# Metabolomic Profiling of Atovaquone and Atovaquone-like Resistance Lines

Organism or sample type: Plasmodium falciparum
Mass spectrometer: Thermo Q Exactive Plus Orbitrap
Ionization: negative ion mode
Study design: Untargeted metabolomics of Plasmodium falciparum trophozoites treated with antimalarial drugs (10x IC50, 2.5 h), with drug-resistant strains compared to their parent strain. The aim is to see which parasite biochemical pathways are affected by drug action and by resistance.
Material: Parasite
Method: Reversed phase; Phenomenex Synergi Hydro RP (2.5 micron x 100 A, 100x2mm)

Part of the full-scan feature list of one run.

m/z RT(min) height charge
544.966 19.60 8.0e5 1
432.331 19.60 4.4e5 1
408.310 19.60 3.8e5 1
357.312 19.61 1.7e6 1
409.344 19.63 3.3e6 1
437.339 19.63 1.5e6 1
349.226 19.63 4.6e5 1
254.213 19.64 1.3e6 1
277.145 19.65 3.6e5 1
317.200 19.67 4.6e5 1
341.245 19.68 8.4e5 1
381.276 19.69 1.7e6 1
512.407 19.70 5.8e5 1
511.375 19.71 3.3e5 1
336.201 19.73 2.2e6 1
312.180 19.73 1.3e6 1
461.360 19.73 1.2e6 1
292.194 19.73 1.1e6 1
335.205 19.73 1.0e6 1
483.342 19.73 9.1e5 1
316.249 19.73 7.7e5 1
513.391 19.73 6.0e5 1
487.412 19.73 5.8e5 1
515.406 19.73 3.6e5 1
394.260 19.74 9.2e5 1
483.380 19.74 6.7e5 1
565.422 19.74 5.0e5 1
312.218 19.75 1.6e6 1
503.407 19.77 1.2e6 1
277.181 19.79 2.3e6 1
282.207 19.79 1.8e6 1
308.200 19.79 1.3e6 1
272.223 19.80 3.1e6 1
396.276 19.80 4.5e5 1
279.208 19.80 3.9e5 1
321.218 19.80 3.4e5 1
415.318 19.83 3.7e5 1
308.223 19.86 3.6e5 1
594.963 19.87 6.1e5 1
323.234 19.88 4.2e5 1
383.256 19.88 3.6e5 1
263.213 19.90 2.6e6 1
299.190 19.90 5.6e5 1
527.433 19.90 4.0e5 1
430.365 19.93 1.1e6 1
635.549 19.94 6.5e5 1
371.328 19.95 7.0e6 1
428.874 19.95 1.9e6 1
488.895 19.95 1.8e6 1
426.877 19.95 1.0e6 1
486.898 19.95 9.3e5 1
464.850 19.95 9.3e5 1
477.352 19.95 6.6e5 1
432.868 19.95 6.3e5 1
492.889 19.95 6.2e5 1
468.845 19.95 4.7e5 1
462.854 19.95 4.1e5 1
250.145 19.95 3.7e5 1
318.905 19.95 3.6e5 -
476.356 19.95 3.3e5 -
445.354 19.95 3.2e5 1
302.234 19.96 3.5e5 1
654.543 19.98 5.9e5 1
328.213 19.98 3.8e5 1
282.208 19.99 2.1e6 1
342.229 19.99 1.2e6 1
284.223 20.00 2.1e6 1
324.218 20.00 9.1e5 1
299.234 20.00 7.0e5 1
318.184 20.00 6.1e5 1
344.244 20.01 1.3e6 -
409.307 20.01 9.6e5 1
264.164 20.01 4.6e5 1
335.211 20.01 4.2e5 1
358.260 20.02 6.4e5 1
313.079 20.03 4.8e5 -
425.303 20.05 7.6e5 1
351.266 20.07 9.8e5 1
320.200 20.07 6.4e5 -
292.192 20.07 5.6e5 1
356.245 20.11 1.3e6 1
554.527 20.11 1.3e6 1
393.276 20.11 4.3e5 1
469.438 20.12 7.7e5 -
264.197 20.12 3.5e5 1
644.960 20.13 3.2e5 1
411.287 20.15 3.4e5 1
326.234 20.16 1.2e7 1
266.213 20.16 1.0e6 1
369.276 20.16 6.7e5 1
302.189 20.16 5.2e5 -
354.265 20.16 3.7e5 1
413.104 20.19 5.0e5 1
389.258 20.20 6.9e5 1
272.223 20.20 6.3e5 1
353.281 20.20 3.4e5 1
413.302 20.22 9.7e5 1
438.359 20.22 3.6e5 1
270.208 20.23 6.1e5 1
423.323 20.28 6.1e5 1
